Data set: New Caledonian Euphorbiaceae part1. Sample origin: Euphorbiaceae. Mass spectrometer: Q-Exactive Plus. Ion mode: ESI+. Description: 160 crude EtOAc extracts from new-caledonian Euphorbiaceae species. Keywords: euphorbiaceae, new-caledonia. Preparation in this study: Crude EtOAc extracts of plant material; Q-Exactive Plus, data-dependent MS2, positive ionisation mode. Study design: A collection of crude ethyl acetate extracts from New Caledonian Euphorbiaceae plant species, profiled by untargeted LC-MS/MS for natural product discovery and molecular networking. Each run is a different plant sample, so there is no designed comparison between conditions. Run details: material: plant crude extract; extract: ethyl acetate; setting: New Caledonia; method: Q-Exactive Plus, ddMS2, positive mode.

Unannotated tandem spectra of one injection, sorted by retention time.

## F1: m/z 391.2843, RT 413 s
- {57.0705, 379}
- {67.0547, 70}
- {69.0703, 91}
- {71.0860, 328}
- {81.0338, 47}
- {81.0703, 99}
- {85.1016, 99}
- {89.0602, 106}
- {93.0702, 63}
- {95.0858, 88}
- {105.0700, 73}
- {107.0858, 74}
- {109.1014, 63}
- {119.0857, 68}
- {121.1016, 60}
- {133.1012, 57}
- {145.1011, 57}
- {149.0231, 999}

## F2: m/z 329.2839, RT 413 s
- {69.0705, 391}
- {81.0704, 801}
- {93.0703, 426}
- {95.0859, 999}
- {105.0702, 361}
- {107.0858, 628}
- {109.1014, 850}
- {119.0858, 542}
- {121.1013, 816}
- {133.1012, 587}
- {135.1168, 732}
- {147.1168, 630}
- {149.1325, 450}
- {161.1325, 582}
- {175.1480, 491}
- {187.1481, 496}
- {189.1637, 387}
- {203.1795, 383}

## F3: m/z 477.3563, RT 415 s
- {63.9711, 11}
- {63.9749, 17}
- {81.0341, 8}
- {95.0496, 6}
- {105.0340, 142}
- {223.0952, 10}
- {477.3561, 999}

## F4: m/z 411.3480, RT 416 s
- {64.0866, 130}
- {67.0549, 243}
- {69.0705, 193}
- {81.0340, 999}
- {81.0704, 371}
- {83.0860, 162}
- {91.0547, 131}
- {93.0702, 198}
- {95.0860, 389}
- {101.0601, 165}
- {105.0701, 130}
- {107.0858, 151}
- {109.1015, 255}
- {119.0857, 171}
- {121.1013, 280}
- {123.1171, 119}
- {133.1014, 196}
- {135.1169, 152}

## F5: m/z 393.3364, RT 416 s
- {67.0549, 660}
- {69.0705, 493}
- {79.0548, 284}
- {81.0340, 273}
- {81.0704, 991}
- {83.0861, 378}
- {91.0547, 343}
- {93.0703, 535}
- {95.0860, 999}
- {97.1017, 254}
- {105.0702, 292}
- {107.0859, 337}
- {109.1015, 579}
- {119.0858, 439}
- {121.1014, 611}
- {133.1013, 438}
- {135.1170, 358}
- {147.1170, 253}

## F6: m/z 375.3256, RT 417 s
- {55.0550, 374}
- {67.0549, 735}
- {69.0705, 599}
- {79.0547, 261}
- {81.0704, 999}
- {83.0860, 388}
- {93.0703, 521}
- {95.0496, 240}
- {95.0859, 996}
- {97.1016, 241}
- {105.0703, 201}
- {107.0859, 296}
- {109.1014, 433}
- {119.0857, 230}
- {121.1013, 313}
- {133.1012, 206}
- {135.1168, 249}
- {317.2840, 584}

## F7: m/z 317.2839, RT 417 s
- {55.0550, 183}
- {67.0549, 372}
- {69.0705, 221}
- {79.0547, 188}
- {81.0704, 579}
- {83.0860, 187}
- {91.0547, 202}
- {93.0703, 320}
- {95.0859, 517}
- {105.0702, 205}
- {107.0858, 263}
- {109.1014, 285}
- {119.0857, 217}
- {121.1013, 316}
- {133.1012, 255}
- {135.1169, 204}
- {147.1168, 133}
- {317.2838, 999}

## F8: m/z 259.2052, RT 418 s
- {69.0704, 342}
- {71.0496, 194}
- {81.0703, 195}
- {85.0652, 262}
- {95.0858, 266}
- {105.0701, 234}
- {107.0856, 236}
- {109.1012, 212}
- {119.0856, 556}
- {123.1168, 339}
- {133.1011, 498}
- {145.1009, 234}
- {147.1166, 277}
- {159.1165, 338}
- {161.1322, 311}
- {175.1479, 999}
- {201.1635, 364}
- {259.2053, 478}

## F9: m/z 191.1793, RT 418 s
- {55.0549, 56}
- {57.0705, 32}
- {69.0705, 222}
- {79.0546, 31}
- {81.0704, 97}
- {83.0860, 127}
- {93.0703, 192}
- {95.0859, 603}
- {97.1015, 90}
- {107.0858, 329}
- {109.1014, 333}
- {121.1013, 671}
- {122.1045, 34}
- {123.1171, 51}
- {133.1012, 40}
- {135.1168, 576}
- {149.1324, 154}
- {191.1793, 999}

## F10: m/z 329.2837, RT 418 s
- {69.0705, 407}
- {75.0267, 260}
- {81.0704, 999}
- {93.0369, 246}
- {93.0703, 372}
- {95.0859, 684}
- {105.0702, 269}
- {107.0858, 489}
- {109.1014, 433}
- {119.0855, 415}
- {121.1013, 500}
- {133.1012, 364}
- {135.1170, 319}
- {147.1169, 399}
- {159.1167, 288}
- {161.1325, 305}
- {173.1324, 274}
- {187.1485, 266}

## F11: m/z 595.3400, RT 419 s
- {261.0785, 98}
- {262.0858, 213}
- {263.0915, 72}
- {280.0963, 218}
- {281.1054, 118}
- {294.0760, 417}
- {447.2186, 71}
- {449.2342, 333}
- {450.2420, 224}
- {451.2502, 263}
- {463.2508, 94}
- {465.2669, 560}
- {466.2703, 106}
- {467.2826, 999}
- {468.2857, 176}
- {491.2580, 111}
- {511.2701, 121}
- {531.2986, 238}

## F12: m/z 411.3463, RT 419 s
- {69.0704, 250}
- {81.0339, 688}
- {81.0704, 536}
- {93.0703, 300}
- {95.0858, 999}
- {107.0857, 449}
- {109.1013, 589}
- {119.0856, 284}
- {121.1013, 641}
- {133.1009, 305}
- {135.1167, 357}
- {147.1170, 246}
- {149.1323, 457}
- {163.1479, 698}
- {175.1479, 307}
- {177.1639, 261}
- {189.1636, 353}
- {203.1795, 248}

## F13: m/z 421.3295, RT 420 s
- {67.0547, 412}
- {81.0703, 687}
- {89.0600, 435}
- {91.0545, 338}
- {93.0701, 526}
- {95.0858, 587}
- {105.0700, 659}
- {107.0857, 510}
- {119.0855, 852}
- {121.1012, 516}
- {133.1010, 908}
- {135.1168, 420}
- {145.1011, 372}
- {147.1165, 999}
- {159.1167, 407}
- {161.1323, 768}
- {175.1479, 374}
- {259.2053, 592}

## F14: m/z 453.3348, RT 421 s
- {57.0705, 724}
- {71.0860, 428}
- {81.0702, 471}
- {95.0858, 896}
- {107.0857, 781}
- {109.1013, 999}
- {119.0857, 562}
- {121.1012, 908}
- {133.1012, 579}
- {145.1011, 487}
- {149.1324, 824}
- {159.1166, 446}
- {173.1321, 424}
- {175.1480, 829}
- {177.1637, 528}
- {187.1479, 535}
- {189.1636, 430}
- {201.1635, 770}

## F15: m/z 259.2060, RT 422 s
- {69.0705, 293}
- {71.0496, 171}
- {85.0652, 238}
- {95.0859, 217}
- {109.1010, 170}
- {119.0856, 406}
- {123.1168, 284}
- {133.1012, 276}
- {145.1013, 260}
- {147.1168, 207}
- {159.1166, 308}
- {161.1324, 282}
- {175.1481, 999}
- {185.1319, 218}
- {201.1637, 368}
- {213.1638, 190}
- {241.1945, 178}
- {259.2052, 466}

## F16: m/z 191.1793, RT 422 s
- {55.0549, 67}
- {64.0272, 67}
- {69.0704, 246}
- {79.0549, 45}
- {81.0704, 135}
- {83.0860, 158}
- {93.0703, 198}
- {95.0859, 759}
- {97.1015, 115}
- {107.0858, 424}
- {109.1014, 423}
- {121.1013, 802}
- {123.1168, 67}
- {133.1012, 72}
- {135.1168, 617}
- {136.1202, 44}
- {149.1325, 193}
- {191.1794, 999}

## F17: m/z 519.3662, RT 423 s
- {81.0334, 22}
- {179.0670, 20}
- {221.1148, 151}
- {459.3446, 999}
- {460.3482, 174}
- {519.3660, 625}

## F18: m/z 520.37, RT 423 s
- {81.0339, 31}
- {221.1144, 186}
- {222.1184, 39}
- {459.3440, 999}
- {460.3474, 691}
- {461.3513, 59}
- {520.3687, 440}

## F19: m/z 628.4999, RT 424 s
- {57.0705, 999}
- {59.0497, 167}
- {64.0923, 116}
- {69.0704, 131}
- {71.0861, 957}
- {73.0653, 198}
- {81.0703, 58}
- {83.0859, 103}
- {85.1015, 619}
- {87.0444, 200}
- {89.0601, 997}
- {95.0858, 57}
- {97.1014, 90}
- {99.1172, 74}
- {111.1169, 62}
- {117.0910, 100}
- {133.0860, 255}
- {177.1119, 62}

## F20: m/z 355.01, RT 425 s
- {81.0702, 6}
- {95.0856, 8}
- {109.1012, 6}
- {218.8682, 7}
- {258.8632, 6}
- {291.0408, 26}
- {302.0328, 20}
- {304.0136, 16}
- {305.0199, 11}
- {308.8993, 19}
- {310.9866, 10}
- {311.9942, 72}
- {319.0359, 87}
- {320.0436, 119}
- {321.0475, 11}
- {339.9892, 153}
- {340.9930, 12}
- {355.0126, 999}

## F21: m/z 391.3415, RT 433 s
- {55.0548, 65}
- {57.0705, 999}
- {59.0497, 169}
- {63.9762, 44}
- {63.9799, 44}
- {69.0704, 170}
- {71.0860, 878}
- {81.0702, 44}
- {83.0858, 104}
- {85.1015, 512}
- {87.0441, 54}
- {89.0600, 558}
- {97.1013, 69}
- {109.1011, 44}
- {127.0387, 137}
- {133.0857, 205}
- {149.0229, 380}
- {183.1016, 39}

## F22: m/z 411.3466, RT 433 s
- {67.0547, 578}
- {69.0704, 526}
- {81.0703, 999}
- {83.0859, 424}
- {91.0546, 276}
- {93.0701, 525}
- {95.0494, 267}
- {95.0858, 977}
- {97.1014, 288}
- {105.0700, 375}
- {107.0857, 417}
- {109.1013, 591}
- {113.0597, 297}
- {119.0855, 399}
- {121.1011, 594}
- {133.1010, 426}
- {135.1168, 378}
- {147.1167, 285}

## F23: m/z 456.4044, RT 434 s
- {67.0547, 392}
- {69.0702, 433}
- {81.0703, 999}
- {83.0860, 368}
- {93.0701, 526}
- {95.0857, 957}
- {97.1013, 398}
- {105.0702, 370}
- {107.0858, 469}
- {109.1012, 617}
- {113.0599, 330}
- {119.0855, 382}
- {121.1010, 689}
- {133.1009, 447}
- {135.1167, 488}
- {145.1014, 321}
- {147.1167, 341}
- {299.2743, 440}

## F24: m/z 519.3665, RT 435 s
- {223.0942, 243}
- {459.3448, 999}
- {460.3482, 188}
- {519.3662, 317}

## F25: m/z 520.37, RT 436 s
- {223.0939, 348}
- {224.0974, 63}
- {459.3443, 999}
- {460.3477, 664}
- {461.3506, 82}
- {520.3688, 229}

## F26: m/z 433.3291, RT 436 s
- {57.0705, 7}
- {69.0706, 12}
- {81.0705, 9}
- {81.8866, 6}
- {89.0599, 10}
- {145.0164, 8}
- {159.0784, 6}
- {173.0110, 12}
- {187.0268, 8}
- {197.0836, 6}
- {203.0213, 9}
- {213.0412, 13}
- {221.0309, 13}
- {227.0584, 10}
- {231.0529, 13}
- {433.3288, 999}

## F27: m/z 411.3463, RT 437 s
- {55.0549, 368}
- {57.0705, 404}
- {63.9251, 273}
- {67.0548, 504}
- {69.0704, 764}
- {81.0703, 986}
- {83.0859, 999}
- {93.0702, 417}
- {95.0493, 280}
- {95.0858, 850}
- {97.1016, 300}
- {105.0699, 293}
- {107.0859, 464}
- {109.1013, 574}
- {119.0855, 305}
- {121.1012, 561}
- {133.1012, 401}
- {135.1165, 432}

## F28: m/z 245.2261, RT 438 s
- {69.0704, 175}
- {81.0703, 231}
- {95.0858, 393}
- {107.0857, 255}
- {109.1013, 363}
- {119.0856, 196}
- {121.1012, 289}
- {123.1168, 312}
- {133.1011, 179}
- {135.1166, 304}
- {147.1166, 216}
- {149.1323, 345}
- {161.1322, 281}
- {163.1479, 417}
- {175.1479, 510}
- {189.1635, 567}
- {203.1791, 237}
- {245.2260, 999}

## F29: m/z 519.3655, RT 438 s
- {223.0939, 241}
- {459.3441, 999}
- {460.3477, 167}
- {519.3654, 319}

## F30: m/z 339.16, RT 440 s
- {132.9957, 164}
- {144.9956, 118}
- {156.9957, 114}
- {159.0114, 193}
- {169.0318, 184}
- {171.0115, 203}
- {172.9905, 204}
- {173.0268, 171}
- {174.9897, 116}
- {176.9854, 521}
- {185.0273, 177}
- {187.0061, 343}
- {189.0059, 176}
- {191.0010, 999}
- {201.0217, 170}
- {203.0013, 139}
- {205.0167, 314}
- {227.0373, 194}

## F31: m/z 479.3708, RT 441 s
- {57.0706, 15}
- {69.0705, 11}
- {71.0860, 9}
- {81.0341, 14}
- {81.0704, 13}
- {89.0599, 11}
- {93.0702, 12}
- {95.0860, 13}
- {107.0856, 13}
- {109.1015, 13}
- {119.0856, 8}
- {121.1013, 13}
- {133.1010, 8}
- {135.1168, 8}
- {147.1168, 8}
- {159.1166, 8}
- {223.0939, 8}
- {479.3706, 999}

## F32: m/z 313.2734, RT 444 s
- {55.0549, 89}
- {57.0342, 317}
- {57.0705, 999}
- {67.0548, 116}
- {69.0704, 169}
- {71.0861, 740}
- {72.0894, 28}
- {81.0703, 223}
- {83.0860, 183}
- {85.1016, 441}
- {89.0602, 54}
- {95.0859, 372}
- {97.1015, 112}
- {103.0757, 47}
- {109.1014, 177}
- {123.1168, 51}
- {257.2481, 30}
- {313.2740, 130}

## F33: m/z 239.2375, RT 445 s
- {53.0029, 22}
- {55.0549, 158}
- {57.0705, 999}
- {58.0739, 31}
- {63.9156, 81}
- {67.0547, 344}
- {69.0704, 254}
- {71.0860, 621}
- {81.0703, 428}
- {83.0859, 250}
- {85.0651, 38}
- {85.1015, 263}
- {89.0600, 82}
- {95.0858, 648}
- {96.0892, 27}
- {97.1014, 100}
- {109.1012, 206}
- {123.1165, 45}

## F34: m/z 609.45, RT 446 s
- {67.0548, 715}
- {69.0705, 452}
- {79.0547, 466}
- {81.0703, 999}
- {93.0701, 648}
- {95.0858, 971}
- {107.0856, 588}
- {109.1013, 533}
- {119.0856, 580}
- {121.1011, 559}
- {133.1008, 508}
- {145.1010, 606}
- {147.1165, 384}
- {159.1164, 394}
- {171.1165, 407}
- {185.1324, 386}
- {197.1321, 458}
- {609.4534, 398}

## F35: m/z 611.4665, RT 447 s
- {67.0548, 714}
- {69.0704, 410}
- {71.0860, 435}
- {79.0546, 461}
- {81.0703, 899}
- {93.0702, 653}
- {95.0858, 999}
- {105.0701, 408}
- {107.0857, 579}
- {109.1013, 555}
- {119.0856, 557}
- {121.1012, 536}
- {131.0854, 397}
- {133.1010, 459}
- {135.1167, 432}
- {145.1011, 510}
- {147.1165, 452}
- {159.1166, 450}

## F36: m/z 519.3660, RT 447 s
- {223.0941, 251}
- {459.3445, 999}
- {460.3477, 184}
- {519.3659, 481}

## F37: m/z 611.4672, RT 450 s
- {57.0705, 542}
- {67.0547, 650}
- {69.0704, 419}
- {71.0860, 517}
- {79.0546, 408}
- {81.0702, 999}
- {93.0702, 679}
- {95.0857, 975}
- {105.0699, 417}
- {107.0857, 539}
- {109.1013, 548}
- {119.0855, 541}
- {121.1012, 490}
- {133.1009, 473}
- {135.1166, 446}
- {147.1165, 561}
- {159.1167, 476}
- {161.1319, 393}

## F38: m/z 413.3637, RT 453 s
- {57.0706, 177}
- {67.0549, 235}
- {69.0706, 207}
- {71.0862, 173}
- {81.0341, 999}
- {81.0705, 415}
- {83.0860, 162}
- {93.0704, 188}
- {95.0860, 425}
- {101.0602, 154}
- {105.0702, 146}
- {107.0859, 190}
- {109.1016, 249}
- {119.0859, 187}
- {121.1015, 254}
- {133.1014, 184}
- {135.1171, 187}
- {147.1167, 137}

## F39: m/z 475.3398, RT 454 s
- {64.0825, 63}
- {95.0859, 22}
- {415.3184, 999}
- {416.3216, 192}
- {475.3393, 867}

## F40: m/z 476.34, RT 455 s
- {69.0703, 21}
- {81.0703, 33}
- {95.0860, 28}
- {107.0855, 25}
- {109.1013, 29}
- {135.1164, 20}
- {179.0677, 24}
- {415.3183, 999}
- {416.3217, 631}
- {417.3248, 60}
- {476.3428, 592}

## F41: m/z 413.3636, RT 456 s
- {57.0707, 282}
- {67.0550, 261}
- {69.0706, 354}
- {81.0340, 999}
- {81.0705, 751}
- {83.0861, 237}
- {93.0705, 431}
- {95.0861, 730}
- {105.0703, 241}
- {107.0857, 357}
- {109.1016, 500}
- {119.0859, 398}
- {121.1013, 450}
- {123.1172, 207}
- {133.1015, 441}
- {135.1173, 348}
- {147.1171, 243}
- {149.1328, 191}

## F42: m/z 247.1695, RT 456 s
- {81.0705, 82}
- {93.0703, 129}
- {95.0860, 178}
- {105.0703, 126}
- {107.0859, 210}
- {109.1015, 81}
- {119.0858, 305}
- {121.1015, 109}
- {131.0856, 111}
- {133.1013, 471}
- {145.1013, 251}
- {147.1170, 84}
- {159.1169, 269}
- {173.1326, 147}
- {177.0912, 334}
- {201.1639, 999}
- {202.1676, 118}
- {247.1693, 87}

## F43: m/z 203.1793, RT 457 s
- {57.0705, 85}
- {63.8917, 165}
- {69.0703, 111}
- {81.0703, 143}
- {93.0700, 70}
- {95.0858, 371}
- {105.0701, 254}
- {107.0857, 202}
- {109.1014, 250}
- {119.0855, 479}
- {121.1011, 183}
- {133.1011, 599}
- {145.1006, 117}
- {147.1166, 908}
- {160.1240, 85}
- {161.1323, 453}
- {175.1475, 71}
- {203.1793, 999}

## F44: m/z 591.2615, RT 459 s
- {81.0339, 24}
- {459.2192, 24}
- {472.2239, 26}
- {473.2336, 45}
- {474.2378, 32}
- {477.2254, 28}
- {487.2492, 55}
- {488.2521, 30}
- {490.2385, 30}
- {503.2082, 40}
- {518.2290, 25}
- {531.2389, 598}
- {532.2424, 397}
- {533.2514, 161}
- {562.2202, 45}
- {563.2264, 24}
- {563.2595, 26}
- {591.2598, 999}

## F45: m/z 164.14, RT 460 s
- {72.9377, 140}
- {90.9481, 63}
- {99.9483, 12}
- {107.0858, 20}
- {113.9639, 562}
- {115.9429, 13}
- {131.9742, 146}
- {133.9535, 12}
- {135.1045, 13}
- {147.0438, 16}
- {154.9900, 13}
- {164.1433, 999}

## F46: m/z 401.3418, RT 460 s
- {57.0706, 46}
- {69.0705, 46}
- {71.0862, 38}
- {81.0704, 52}
- {83.0860, 35}
- {85.1016, 20}
- {95.0859, 43}
- {97.1015, 26}
- {109.0652, 20}
- {109.1014, 29}
- {137.0597, 999}
- {138.0627, 44}
- {151.0753, 51}
- {163.0753, 227}
- {177.0910, 191}
- {191.1066, 152}
- {283.2632, 20}

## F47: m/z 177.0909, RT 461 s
- {81.0702, 17}
- {83.0133, 19}
- {93.0701, 27}
- {95.0858, 25}
- {97.0286, 19}
- {107.0858, 40}
- {109.0649, 19}
- {117.0333, 16}
- {121.0648, 131}
- {121.1012, 58}
- {131.0854, 48}
- {145.0281, 45}
- {149.0959, 229}
- {150.0992, 17}
- {159.0802, 52}
- {159.1163, 15}
- {162.0674, 32}
- {177.0908, 999}

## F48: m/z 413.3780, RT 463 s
- {69.0704, 490}
- {81.0703, 725}
- {83.0859, 658}
- {93.0702, 294}
- {95.0858, 999}
- {107.0857, 455}
- {109.1014, 806}
- {119.0855, 288}
- {121.1012, 577}
- {123.1168, 317}
- {133.1010, 318}
- {135.1167, 577}
- {147.1167, 488}
- {149.1324, 450}
- {161.1322, 561}
- {163.1478, 289}
- {175.1479, 373}
- {215.1794, 333}

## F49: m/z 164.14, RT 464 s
- {64.0821, 14}
- {72.9377, 161}
- {90.9481, 67}
- {99.9484, 17}
- {107.0857, 23}
- {113.9639, 616}
- {115.9431, 14}
- {131.9743, 159}
- {133.9536, 15}
- {135.1042, 13}
- {140.9844, 14}
- {154.9901, 13}
- {164.1434, 999}

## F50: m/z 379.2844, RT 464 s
- {57.0706, 46}
- {81.0703, 56}
- {93.0703, 213}
- {95.0495, 39}
- {95.0859, 63}
- {105.0701, 70}
- {107.0858, 421}
- {109.1014, 74}
- {119.0857, 62}
- {121.0650, 115}
- {123.0443, 41}
- {133.1012, 509}
- {135.1168, 215}
- {151.1118, 41}
- {161.0960, 481}
- {179.1066, 999}
- {180.1100, 63}
- {197.1169, 38}

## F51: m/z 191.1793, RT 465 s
- {55.0549, 52}
- {57.0707, 30}
- {67.0549, 30}
- {69.0706, 232}
- {81.0705, 84}
- {83.0861, 117}
- {93.0704, 172}
- {95.0860, 581}
- {97.1016, 85}
- {107.0859, 300}
- {109.1015, 270}
- {121.1014, 626}
- {122.1047, 36}
- {123.1170, 58}
- {135.1169, 489}
- {136.1201, 32}
- {149.1325, 115}
- {191.1795, 999}

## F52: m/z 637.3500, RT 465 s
- {245.0472, 193}
- {245.0830, 97}
- {262.0864, 125}
- {271.0743, 177}
- {273.0891, 83}
- {276.0657, 185}
- {287.0583, 114}
- {303.0892, 89}
- {304.0970, 999}
- {305.1039, 361}
- {489.2331, 119}
- {491.2460, 419}
- {492.2511, 77}
- {493.2627, 145}
- {505.2673, 94}
- {507.2781, 300}
- {509.2942, 576}
- {510.2979, 97}

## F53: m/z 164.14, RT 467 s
- {72.9376, 185}
- {90.9480, 76}
- {99.9482, 18}
- {107.0857, 33}
- {113.9638, 729}
- {115.9430, 18}
- {131.9741, 171}
- {154.9899, 17}
- {164.1431, 999}

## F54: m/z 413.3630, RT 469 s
- {57.0706, 316}
- {67.0548, 388}
- {69.0704, 389}
- {81.0703, 895}
- {83.0860, 351}
- {93.0702, 467}
- {95.0858, 999}
- {97.1015, 278}
- {105.0701, 384}
- {107.0858, 503}
- {109.1014, 602}
- {119.0857, 467}
- {121.1012, 676}
- {123.1169, 325}
- {133.1011, 454}
- {135.1167, 460}
- {147.1167, 346}
- {161.1323, 268}

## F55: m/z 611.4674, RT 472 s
- {67.0548, 619}
- {69.0705, 332}
- {79.0547, 397}
- {81.0704, 883}
- {93.0702, 632}
- {95.0859, 894}
- {105.0701, 339}
- {107.0858, 486}
- {109.1014, 466}
- {119.0856, 496}
- {121.1013, 481}
- {133.1010, 476}
- {135.1168, 348}
- {145.1010, 409}
- {147.1167, 413}
- {159.1168, 365}
- {161.1323, 318}
- {283.2632, 999}

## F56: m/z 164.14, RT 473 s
- {72.9377, 183}
- {90.9481, 71}
- {99.9483, 19}
- {107.0858, 16}
- {113.9638, 731}
- {115.9431, 19}
- {131.9742, 180}
- {133.9534, 17}
- {135.1041, 15}
- {154.9901, 17}
- {164.1433, 999}

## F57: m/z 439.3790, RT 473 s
- {67.0548, 320}
- {69.0705, 413}
- {81.0704, 767}
- {83.0860, 299}
- {93.0703, 346}
- {95.0859, 999}
- {97.1014, 268}
- {105.0703, 273}
- {107.0858, 448}
- {109.1014, 669}
- {119.0857, 333}
- {121.1013, 589}
- {133.1012, 440}
- {135.1169, 476}
- {147.1168, 325}
- {189.1640, 264}
- {191.1794, 276}
- {203.1794, 621}

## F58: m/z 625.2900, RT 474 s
- {422.2429, 30}
- {460.2189, 54}
- {473.2291, 29}
- {486.2387, 91}
- {500.2163, 34}
- {504.2493, 53}
- {514.2331, 35}
- {515.2394, 30}
- {518.2686, 49}
- {530.2634, 29}
- {536.2744, 70}
- {545.2552, 80}
- {546.2583, 999}
- {547.2611, 348}
- {565.2761, 40}
- {574.2530, 299}
- {575.2563, 103}
- {606.2792, 40}

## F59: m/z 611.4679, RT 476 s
- {67.0548, 753}
- {79.0547, 416}
- {81.0703, 999}
- {93.0702, 693}
- {95.0859, 908}
- {105.0702, 430}
- {107.0857, 521}
- {109.1014, 495}
- {119.0856, 541}
- {121.1013, 549}
- {133.1012, 571}
- {135.1167, 451}
- {145.1011, 503}
- {147.1169, 614}
- {159.1166, 382}
- {161.1325, 426}
- {173.1322, 399}
- {283.2628, 418}

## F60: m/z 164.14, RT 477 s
- {63.9572, 11}
- {72.9375, 144}
- {81.0449, 11}
- {90.9478, 43}
- {99.9480, 15}
- {107.0855, 24}
- {113.9636, 525}
- {115.9429, 20}
- {122.0712, 16}
- {131.9739, 107}
- {133.9532, 12}
- {135.1039, 14}
- {164.1429, 999}
